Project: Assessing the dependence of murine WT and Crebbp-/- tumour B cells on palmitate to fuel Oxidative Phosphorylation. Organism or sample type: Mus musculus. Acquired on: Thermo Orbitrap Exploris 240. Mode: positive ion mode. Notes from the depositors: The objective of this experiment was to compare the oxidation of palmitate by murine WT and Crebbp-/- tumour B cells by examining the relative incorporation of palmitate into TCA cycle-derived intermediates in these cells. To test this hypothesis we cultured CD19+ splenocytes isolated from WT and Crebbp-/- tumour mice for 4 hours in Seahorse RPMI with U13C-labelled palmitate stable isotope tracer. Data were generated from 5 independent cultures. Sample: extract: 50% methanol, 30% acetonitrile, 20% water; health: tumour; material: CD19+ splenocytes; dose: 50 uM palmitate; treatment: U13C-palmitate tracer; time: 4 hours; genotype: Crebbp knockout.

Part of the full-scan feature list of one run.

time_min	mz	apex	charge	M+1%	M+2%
2.61	256.166	1.9e5	-	-	-
2.61	104.107	1.7e5	-	-	-
2.61	265.118	1.5e5	-	-	-
2.61	350.327	1.5e5	-	-	-
2.61	198.149	1.5e5	-	-	-
2.61	272.113	1.5e5	-	-	-
2.61	371.327	1.4e5	-	-	-
2.61	213.149	1.4e5	-	-	-
2.61	315.123	1.2e5	-	-	-
2.61	299.160	1.1e5	-	-	-
2.61	268.154	8.8e4	-	-	-
2.61	539.163	8.5e4	-	-	-
2.61	336.311	8.0e4	-	-	-
2.61	570.458	7.9e4	-	-	-
2.61	264.159	7.8e4	-	-	-
2.61	294.134	7.5e4	-	-	-
2.61	283.263	7.3e4	-	-	-
2.61	286.274	6.9e4	-	-	-
2.61	406.222	6.8e4	-	-	-
2.61	236.128	6.1e4	-	-	-
2.61	296.149	5.9e4	-	-	-
2.61	79.029	5.9e4	-	-	-
2.62	124.059	1.1e6	-	-	-
2.62	170.092	1.0e6	-	-	-
2.62	380.174	9.3e5	-	-	-
2.62	509.185	7.0e5	-	-	-
2.62	203.139	6.9e5	-	-	-
2.62	394.190	6.8e5	-	-	-
2.62	119.090	5.4e5	-	-	-
2.62	174.055	5.3e5	-	-	-
2.62	387.065	4.9e5	-	-	-
2.62	161.092	4.1e5	-	-	-
2.62	244.133	3.8e5	-	-	-
2.62	170.118	3.7e5	-	-	-
2.62	309.181	3.7e5	-	-	-
2.62	217.155	3.7e5	-	-	-
2.62	134.081	3.6e5	-	-	-
2.62	332.243	3.3e5	-	-	-
2.62	261.121	3.2e5	-	-	-
2.62	183.102	3.1e5	-	-	-
2.62	314.180	3.0e5	-	-	-
2.62	204.087	3.0e5	-	-	-
2.62	198.112	2.9e5	-	-	-
2.62	126.091	2.8e5	-	-	-
2.62	324.144	2.8e5	-	-	-
2.62	226.107	2.7e5	-	-	-
2.62	316.285	2.6e5	-	-	-
2.62	166.086	2.4e5	-	-	-
2.62	288.217	2.4e5	-	-	-
2.62	120.066	2.3e5	-	-	-
2.62	188.128	2.1e5	-	-	-
2.62	172.097	2.1e5	-	-	-
2.62	224.128	2.0e5	-	-	-
2.62	258.170	2.0e5	-	-	-
2.62	244.118	2.0e5	-	-	-
2.62	210.112	1.9e5	-	-	-
2.62	242.139	1.9e5	-	-	-
2.62	209.128	1.9e5	-	-	-
2.62	225.123	1.9e5	-	-	-
2.62	180.102	1.8e5	-	-	-
2.62	227.139	1.8e5	-	-	-
2.62	212.164	1.8e5	-	-	-
2.62	202.107	1.7e5	-	-	-
2.62	286.311	1.7e5	-	-	-
2.62	196.097	1.6e5	-	-	-
2.62	284.295	1.6e5	-	-	-
2.62	300.144	1.6e5	-	-	-
2.62	214.107	1.5e5	-	-	-
2.62	295.165	1.4e5	-	-	-
2.62	112.076	1.4e5	-	-	-
2.62	230.175	1.4e5	-	-	-
2.62	342.202	1.4e5	-	-	-
2.62	224.092	1.3e5	-	-	-
2.62	199.133	1.3e5	-	-	-
2.62	167.118	1.3e5	-	-	-
2.62	197.117	1.3e5	-	-	-
2.62	217.107	1.3e5	-	-	-
2.62	286.201	1.2e5	-	-	-
2.62	125.071	1.2e5	-	-	-
2.62	184.097	1.2e5	-	-	-
2.62	168.102	1.2e5	-	-	-
2.62	272.186	1.1e5	-	-	-
2.62	240.123	1.1e5	-	-	-
2.62	246.134	1.1e5	-	-	-
2.62	208.097	1.1e5	-	-	-
2.62	216.159	1.1e5	-	-	-
2.62	283.165	1.0e5	-	-	-
2.62	194.081	1.0e5	-	-	-
2.62	227.128	1.0e5	-	-	-
2.62	195.113	1.0e5	-	-	-
2.62	98.060	1.0e5	-	-	-
2.62	199.097	1.0e5	-	-	-
2.62	308.197	9.3e4	-	-	-
2.62	213.112	9.3e4	-	-	-
2.62	318.155	9.1e4	-	-	-
2.62	314.269	8.9e4	-	-	-
2.62	97.040	8.5e4	-	-	-
2.62	182.081	7.8e4	-	-	-
2.62	226.994	7.1e4	-	-	-
2.62	320.171	6.7e4	-	-	-
2.62	277.155	6.6e4	-	-	-
2.62	200.128	6.3e4	-	-	-
2.64	304.212	9.3e5	1	20	-
2.64	188.092	9.0e5	-	-	-
2.64	312.239	6.6e5	-	-	-
2.64	113.071	3.8e5	-	-	-
2.64	86.060	2.9e5	-	-	-
2.64	302.196	2.4e5	-	-	-
2.64	290.123	1.8e5	-	-	-
2.64	209.102	1.7e5	-	-	-
2.64	252.109	1.4e5	-	-	-
2.64	506.205	1.0e5	-	-	-
2.64	143.082	7.2e4	-	-	-
2.65	212.088	2.4e5	-	-	-
2.65	261.160	1.2e5	-	-	-
2.65	195.123	1.0e5	-	-	-
2.67	430.389	8.4e5	1	30	-
2.67	246.170	7.3e5	1	13	-
2.67	332.331	7.0e5	1	23	-
2.67	299.258	6.3e4	-	-	-
2.68	229.061	7.1e4	-	-	-
2.68	406.203	6.0e4	-	-	-
2.70	170.081	3.8e5	-	-	-
2.71	194.085	7.8e5	-	-	-
2.71	280.121	3.7e5	1	11	-
2.71	150.113	6.4e4	-	-	-
2.73	87.055	8.7e4	-	-	-
2.75	152.047	6.3e4	-	-	-
2.76	334.311	1.3e5	-	-	-
2.76	212.137	5.9e4	-	-	-
2.76	118.123	5.4e4	-	-	-
2.78	212.090	3.8e5	-	-	-
2.79	323.175	8.5e4	-	-	-
2.81	215.094	1.5e5	-	-	-
2.82	402.358	4.2e5	1	22	-
2.82	109.076	1.1e5	-	-	-
2.82	657.256	9.4e4	-	-	-
2.84	103.087	1.0e6	-	-	-
2.84	98.071	6.4e5	-	-	-
2.84	305.303	3.3e5	1	12	-
2.84	101.071	2.0e5	-	-	-
2.84	124.087	1.4e5	-	-	-
2.85	216.066	6.0e4	-	-	-
2.87	656.253	3.1e5	-	-	-
2.89	194.085	8.6e5	-	-	-
2.89	235.080	2.7e5	-	-	-
2.90	212.088	3.3e5	-	-	-
2.90	339.621	2.3e5	-	-	-
2.90	550.709	1.4e5	2	47	-
2.90	236.168	1.4e5	-	-	-
2.92	232.154	6.7e5	1	13	14
2.95	212.099	1.0e6	-	-	-
2.96	242.100	1.3e5	-	-	-
2.96	180.065	1.3e5	-	-	-
2.96	150.113	1.2e5	-	-	-
2.96	182.072	9.7e4	-	-	-
2.96	238.092	7.0e4	-	-	-
2.96	453.188	5.3e4	-	-	-
2.98	446.169	1.6e5	-	-	-
2.98	445.667	9.9e4	-	-	-
2.98	467.147	5.6e4	-	-	-
2.99	103.087	9.8e5	-	-	-
2.99	98.071	7.2e5	-	-	-
2.99	101.071	2.1e5	-	-	-
2.99	124.087	1.2e5	-	-	-
2.99	340.123	8.3e4	-	-	-
3.01	374.327	5.4e4	-	-	-
3.03	256.059	7.2e4	-	-	-
3.03	239.201	5.5e4	-	-	-
3.04	157.170	1.1e5	-	-	-
3.09	164.143	6.7e5	-	-	-
3.09	178.123	4.3e5	1	13	-
3.12	479.192	4.9e5	1	19	-
3.13	276.181	8.4e5	1	15	-
3.13	282.201	7.3e5	1	9	-
3.13	212.033	7.2e4	-	-	-
3.15	103.087	8.1e5	-	-	-
3.15	98.071	3.4e5	-	-	-
3.15	101.071	2.0e5	-	-	-
3.15	124.087	1.1e5	-	-	-
3.15	162.076	9.7e4	-	-	-
3.15	87.055	5.2e4	-	-	-
3.17	194.085	8.2e5	-	-	-
3.24	182.190	5.5e4	-	-	-
3.31	212.082	6.4e4	-	-	-
3.31	212.139	5.5e4	-	-	-
3.32	269.248	7.8e4	-	-	-
3.34	194.118	1.0e6	-	-	-
3.34	194.085	1.0e6	-	-	-
3.34	164.143	6.5e5	-	-	-
3.34	136.062	1.6e5	-	-	-
3.34	210.134	1.1e5	-	-	-
3.34	492.187	5.3e4	-	-	-
3.35	340.123	5.3e4	-	-	-
3.37	116.062	5.5e4	-	-	-
3.38	103.087	8.3e5	-	-	-
3.38	98.071	3.3e5	-	-	-
3.38	101.071	2.3e5	-	-	-
3.38	115.087	6.2e4	-	-	-
3.38	134.072	5.7e4	-	-	-
3.38	89.071	5.3e4	-	-	-
3.40	124.087	8.0e4	-	-	-
3.40	132.066	7.0e4	-	-	-
3.41	122.097	6.2e5	-	-	-
3.45	258.058	2.2e5	1	16	-
3.45	218.066	2.2e5	-	-	-
3.45	255.232	7.5e4	-	-	-
3.45	325.154	7.2e4	-	-	-
3.45	251.185	5.3e4	-	-	-
3.46	85.076	9.1e5	-	-	-
3.46	103.087	6.3e5	-	-	-
3.46	114.066	3.7e5	-	-	-
3.46	98.071	3.2e5	-	-	-
3.48	253.103	2.9e5	1	12	-
3.48	215.094	1.5e5	-	-	-
3.48	114.055	8.2e4	-	-	-
3.49	147.092	9.0e5	-	-	-
3.49	200.055	1.5e5	-	-	-
3.51	166.072	8.2e4	-	-	-
3.52	220.145	4.8e5	-	-	-
3.54	221.149	1.6e5	-	-	-
3.54	487.284	8.4e4	-	-	-
3.59	120.081	5.9e5	-	-	-
3.60	194.118	8.7e5	-	-	-
3.60	212.106	9.2e4	-	-	-
3.60	251.091	5.5e4	-	-	-
3.62	147.092	9.3e5	-	-	-
3.62	212.088	3.0e5	-	-	-
3.63	189.073	2.6e5	-	-	-
3.63	548.297	1.1e5	1	32	-
3.63	212.107	7.4e4	-	-	-
3.63	137.115	5.2e4	-	-	-
3.65	149.060	8.3e4	-	-	-
3.66	120.081	7.2e5	1	9	-
3.66	377.174	2.3e5	1	16	-
3.68	167.090	5.2e5	-	-	-
3.70	226.082	7.5e4	-	-	-
3.74	530.143	9.1e4	-	-	-
3.79	104.069	7.0e4	-	-	-
3.80	319.055	1.1e5	-	-	-
3.82	98.071	1.0e6	-	-	-
3.82	103.087	9.6e5	-	-	-
3.82	124.087	2.3e5	-	-	-
3.82	101.071	2.0e5	-	-	-
3.82	298.115	6.4e4	-	-	-
3.82	97.076	6.1e4	-	-	-
3.87	164.143	6.4e5	-	-	-
3.87	122.097	6.1e5	-	-	-
3.91	103.087	8.3e5	-	-	-
3.91	212.089	3.3e5	-	-	-
3.95	194.085	7.7e5	-	-	-
3.95	137.046	6.3e4	-	-	-
3.96	212.089	3.4e5	-	-	-
3.96	362.086	1.9e5	1	21	-
3.98	573.174	2.5e5	1	22	-
3.99	122.097	6.0e5	-	-	-
3.99	242.158	5.7e4	-	-	-
4.02	88.076	2.6e5	-	-	-
4.02	179.064	5.2e4	-	-	-
4.04	342.169	6.3e5	1	16	-
4.04	458.671	8.2e4	-	-	-
4.04	511.108	5.5e4	-	-	-
4.04	564.214	5.2e4	-	-	-
4.05	98.071	7.8e5	-	-	-
4.05	472.176	3.9e5	1	16	9
4.05	409.212	2.2e5	1	20	-
4.05	277.062	1.4e5	-	-	-
4.05	499.187	7.6e4	-	-	-
4.05	710.275	6.8e4	-	-	-
4.07	103.087	1.1e6	-	-	-
4.07	261.088	9.0e5	1	10	5
4.07	477.205	3.3e5	1	19	10
4.07	683.264	1.6e5	-	-	-
4.07	240.106	6.8e4	-	-	-
4.09	101.071	3.0e5	-	-	-
4.09	122.071	1.4e5	-	-	-
4.09	140.082	9.8e4	-	-	-
4.09	115.087	9.3e4	-	-	-
4.09	97.076	7.6e4	-	-	-
4.10	144.102	9.4e4	-	-	-
4.10	239.099	6.2e4	-	-	-
4.10	283.070	6.0e4	-	-	-
4.10	204.116	5.7e4	-	-	-
4.12	124.087	2.2e5	-	-	-
4.12	228.098	1.2e5	-	-	-
4.12	87.055	7.7e4	-	-	-
4.12	172.072	7.2e4	-	-	-
4.12	239.100	5.5e4	-	-	-
4.13	112.051	3.5e5	1	15	11
4.13	215.094	1.4e5	-	-	-
4.13	439.186	1.0e5	-	-	-
4.13	271.227	5.4e4	-	-	-
4.15	150.128	4.7e5	-	-	-
4.16	370.201	1.7e5	-	-	-
4.16	76.076	8.4e4	-	-	-
4.19	147.092	1.0e6	-	-	-
4.19	164.143	6.6e5	-	-	-
4.19	204.127	2.2e5	-	-	-
4.19	262.165	1.5e5	-	-	-
4.21	130.050	1.2e5	-	-	-
4.23	194.085	9.9e5	-	-	-
4.23	425.362	9.2e4	-	-	-
4.26	103.087	5.0e5	-	-	-
4.26	219.098	2.2e5	-	-	-
4.26	215.094	1.5e5	-	-	-
4.27	85.076	5.7e5	-	-	-
4.27	189.204	7.9e4	-	-	-
4.29	122.096	6.2e5	-	-	-
4.29	343.190	2.8e5	-	-	-
4.29	419.316	7.3e4	-	-	-
4.30	514.312	2.9e5	-	-	-
4.30	182.085	1.1e5	-	-	-
4.32	188.201	6.6e5	-	-	-
4.32	204.117	1.8e5	-	-	-
4.32	204.117	1.3e5	-	-	-
4.32	241.079	6.8e4	-	-	-
4.32	132.099	6.3e4	-	-	-
4.32	277.199	6.0e4	-	-	-
4.33	212.137	5.6e4	-	-	-
4.33	536.141	5.6e4	-	-	-
4.33	215.158	5.6e4	-	-	-
4.35	212.088	3.3e5	-	-	-
4.35	212.052	6.2e4	-	-	-
4.36	194.118	8.7e5	-	-	-
4.36	164.143	6.6e5	-	-	-
4.36	212.090	4.1e5	-	-	-
4.36	185.117	6.4e4	-	-	-
4.38	136.112	3.6e5	-	-	-
4.38	189.139	5.5e4	-	-	-
4.40	119.090	5.9e5	-	-	-
4.40	118.083	8.7e4	-	-	-
4.40	148.060	6.3e4	-	-	-
4.41	225.148	5.6e4	-	-	-
4.43	162.076	4.8e5	1	11	-
4.43	327.008	1.0e5	-	-	-
4.44	194.118	8.5e5	-	-	-
4.44	122.096	6.9e5	-	-	-
4.44	197.117	6.5e4	-	-	-
4.46	147.092	9.9e5	-	-	-
4.46	213.101	1.2e5	-	-	-
4.46	406.203	6.4e4	-	-	-
4.46	163.133	6.3e4	-	-	-
4.46	133.079	6.1e4	-	-	-
4.47	145.050	8.4e4	-	-	-
4.47	212.033	5.8e4	-	-	-
4.47	264.159	5.6e4	-	-	-
4.47	832.241	5.3e4	-	-	-
4.47	217.101	5.3e4	-	-	-
4.49	85.029	1.4e5	-	-	-
4.50	204.118	4.6e5	-	-	-
4.50	204.116	4.1e5	-	-	-
4.50	204.135	9.0e4	-	-	-
4.50	179.005	8.9e4	-	-	-
4.50	204.108	6.4e4	-	-	-
4.50	79.029	5.3e4	-	-	-
4.52	124.087	5.9e5	-	-	-
4.52	101.071	4.5e5	-	-	-
4.52	126.103	3.6e5	-	-	-
4.52	122.071	3.3e5	-	-	-
4.52	140.082	1.5e5	-	-	-
4.52	136.087	8.2e4	-	-	-
4.54	496.421	6.0e4	-	-	-
4.55	205.120	2.7e5	-	-	-
4.55	215.094	1.4e5	-	-	-
4.55	316.069	8.6e4	-	-	-
4.55	207.127	8.5e4	-	-	-
4.55	527.157	6.3e4	-	-	-
4.55	175.133	5.3e4	-	-	-
4.55	372.319	5.3e4	-	-	-
4.57	87.055	8.6e4	-	-	-
4.57	204.137	7.9e4	-	-	-
4.57	225.185	6.5e4	-	-	-
4.58	98.071	4.8e5	-	-	-
4.58	101.071	3.0e5	-	-	-
4.58	223.169	5.8e4	-	-	-
4.58	267.174	5.8e4	-	-	-
4.60	227.200	7.7e4	-	-	-
4.60	487.284	6.5e4	-	-	-
4.60	295.227	5.7e4	-	-	-
4.61	191.094	7.6e4	-	-	-
4.61	255.159	6.3e4	-	-	-
4.61	119.070	6.1e4	-	-	-
4.61	149.023	5.8e4	-	-	-
4.63	136.112	3.6e5	-	-	-
4.63	536.141	7.4e4	-	-	-
4.63	279.159	7.1e4	-	-	-
4.63	237.185	6.4e4	-	-	-
4.64	189.087	1.1e5	-	-	-
4.64	226.994	7.4e4	-	-	-
4.64	256.059	5.3e4	-	-	-
4.68	514.312	3.3e5	-	-	-
4.68	98.071	3.2e5	-	-	-
4.68	101.071	2.6e5	-	-	-
4.68	87.055	1.0e5	-	-	-
4.68	132.098	5.7e4	-	-	-
4.68	605.134	5.4e4	-	-	-
4.69	164.143	7.1e5	-	-	-
4.69	235.165	1.4e5	-	-	-
4.69	364.342	5.4e4	-	-	-
4.71	235.092	2.4e5	-	-	-
